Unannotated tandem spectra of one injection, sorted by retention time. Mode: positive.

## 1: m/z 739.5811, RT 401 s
mz 174.1277, intensity 9
mz 216.1385, intensity 17
mz 217.1250, intensity 5
mz 218.1572, intensity 5
mz 234.1489, intensity 11
mz 244.1332, intensity 28
mz 245.1372, intensity 6
mz 262.1435, intensity 23
mz 263.1520, intensity 4
mz 266.1432, intensity 5
mz 272.1288, intensity 6
mz 280.1541, intensity 12
mz 290.1382, intensity 20
mz 308.1162, intensity 5
mz 308.1486, intensity 100
mz 309.1517, intensity 21
mz 326.1598, intensity 17
mz 551.5032, intensity 10

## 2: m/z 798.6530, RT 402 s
mz 79.0551, intensity 4
mz 81.0708, intensity 4
mz 93.0702, intensity 5
mz 94.0652, intensity 6
mz 95.0864, intensity 4
mz 105.0709, intensity 4
mz 121.1026, intensity 5
mz 245.2301, intensity 4
mz 250.2534, intensity 7
mz 262.2526, intensity 100
mz 263.2563, intensity 20
mz 280.2685, intensity 6
mz 600.5697, intensity 15
mz 601.5749, intensity 6
mz 602.5969, intensity 4
mz 618.5845, intensity 6
mz 731.4593, intensity 16
mz 732.4600, intensity 5

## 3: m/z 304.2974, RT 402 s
mz 89.0606, intensity 1
mz 91.0542, intensity 48
mz 92.0583, intensity 5
mz 106.9118, intensity 1
mz 129.9876, intensity 8
mz 163.0876, intensity 1
mz 212.2373, intensity 28
mz 213.2435, intensity 5
mz 304.2990, intensity 100

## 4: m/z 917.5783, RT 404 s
mz 465.2276, intensity 25
mz 503.2445, intensity 100
mz 504.2476, intensity 39
mz 521.2538, intensity 32
mz 547.2341, intensity 27
mz 552.2730, intensity 36
mz 565.2446, intensity 63
mz 566.2469, intensity 27
mz 579.2610, intensity 83
mz 580.2642, intensity 39
mz 606.2452, intensity 19
mz 607.2544, intensity 56
mz 608.2568, intensity 21
mz 639.2819, intensity 67
mz 640.2844, intensity 27
mz 885.5529, intensity 49
mz 886.5568, intensity 36
mz 917.5777, intensity 26

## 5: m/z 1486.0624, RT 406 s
mz 510.2009, intensity 2
mz 539.2413, intensity 100
mz 540.2444, intensity 48
mz 541.2480, intensity 8
mz 615.2566, intensity 6
mz 616.2610, intensity 3
mz 893.5546, intensity 16
mz 894.5582, intensity 14
mz 895.5616, intensity 5

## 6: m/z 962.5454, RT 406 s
mz 539.1646, intensity 3
mz 539.2416, intensity 100
mz 540.2444, intensity 64
mz 541.2489, intensity 15
mz 561.2239, intensity 17
mz 562.2267, intensity 11
mz 563.2366, intensity 3
mz 605.2337, intensity 2
mz 615.2691, intensity 6
mz 616.2712, intensity 2
mz 619.2311, intensity 2
mz 620.2404, intensity 2
mz 893.5743, intensity 6
mz 894.5604, intensity 13
mz 895.5792, intensity 2
mz 915.5570, intensity 3
mz 916.5512, intensity 4

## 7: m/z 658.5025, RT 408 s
mz 78.9120, intensity 1
mz 89.0605, intensity 3
mz 95.0864, intensity 1
mz 135.0809, intensity 1
mz 153.0919, intensity 1
mz 188.2353, intensity 1
mz 227.0917, intensity 10
mz 322.1302, intensity 2
mz 359.9507, intensity 1
mz 434.2499, intensity 7
mz 546.3745, intensity 14
mz 547.3893, intensity 5
mz 658.5016, intensity 100

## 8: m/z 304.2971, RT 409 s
mz 91.0542, intensity 36
mz 92.0583, intensity 1
mz 129.9247, intensity 1
mz 181.9053, intensity 1
mz 212.2374, intensity 25
mz 213.2437, intensity 5
mz 301.7916, intensity 1
mz 304.2993, intensity 100

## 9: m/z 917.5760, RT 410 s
mz 465.2284, intensity 30
mz 503.2439, intensity 100
mz 504.2474, intensity 33
mz 521.2544, intensity 32
mz 547.2339, intensity 25
mz 552.2733, intensity 34
mz 565.2447, intensity 62
mz 566.2484, intensity 25
mz 579.2602, intensity 70
mz 580.2649, intensity 35
mz 606.2467, intensity 16
mz 607.2546, intensity 52
mz 608.2579, intensity 21
mz 639.2814, intensity 69
mz 640.2851, intensity 30
mz 885.5533, intensity 66
mz 886.5558, intensity 46
mz 917.5756, intensity 33

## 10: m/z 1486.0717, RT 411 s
mz 510.2018, intensity 2
mz 539.2415, intensity 100
mz 540.2446, intensity 30
mz 541.2463, intensity 3
mz 615.2571, intensity 4
mz 893.5547, intensity 12
mz 894.5590, intensity 7

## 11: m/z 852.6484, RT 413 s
mz 91.9287, intensity 2
mz 117.0918, intensity 1
mz 153.8258, intensity 1
mz 244.7733, intensity 2
mz 300.1645, intensity 2
mz 311.2433, intensity 2
mz 513.4164, intensity 1
mz 852.6532, intensity 100

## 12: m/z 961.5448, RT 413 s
mz 95.0866, intensity 4
mz 313.2774, intensity 4
mz 337.2742, intensity 8
mz 338.2805, intensity 4
mz 339.2944, intensity 6
mz 340.2970, intensity 3
mz 539.1662, intensity 4
mz 539.2415, intensity 100
mz 540.2445, intensity 41
mz 541.2569, intensity 4
mz 561.2236, intensity 16
mz 562.2367, intensity 6
mz 601.5334, intensity 4
mz 615.2543, intensity 8
mz 616.2703, intensity 4
mz 893.5557, intensity 13
mz 894.5558, intensity 12
mz 915.5496, intensity 5

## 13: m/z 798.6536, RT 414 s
mz 81.0704, intensity 4
mz 94.0661, intensity 7
mz 95.0864, intensity 7
mz 156.9660, intensity 8
mz 245.2299, intensity 6
mz 250.2561, intensity 8
mz 262.2274, intensity 6
mz 262.2527, intensity 100
mz 263.2564, intensity 26
mz 280.2664, intensity 6
mz 356.3593, intensity 6
mz 475.2282, intensity 7
mz 600.5715, intensity 19
mz 601.5853, intensity 10
mz 618.5955, intensity 6
mz 730.4443, intensity 10
mz 731.4606, intensity 44
mz 732.4655, intensity 16

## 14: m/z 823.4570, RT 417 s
mz 117.0921, intensity 4
mz 124.9383, intensity 3
mz 134.9829, intensity 3
mz 156.9640, intensity 20
mz 196.9971, intensity 3
mz 260.2393, intensity 3
mz 325.2112, intensity 25
mz 453.2438, intensity 10
mz 475.2200, intensity 24
mz 476.2271, intensity 4
mz 612.4250, intensity 2
mz 755.4600, intensity 100
mz 756.4635, intensity 57
mz 757.4689, intensity 17

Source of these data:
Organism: Zea mays with Bacillus subtilis
MS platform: Q-Exactive
Preparation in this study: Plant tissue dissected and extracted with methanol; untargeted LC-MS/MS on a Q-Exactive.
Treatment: Bacillus subtilis inoculation
Material: corn plant tissue
Extract: methanol
Data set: Corn-Bacillus Interaction V
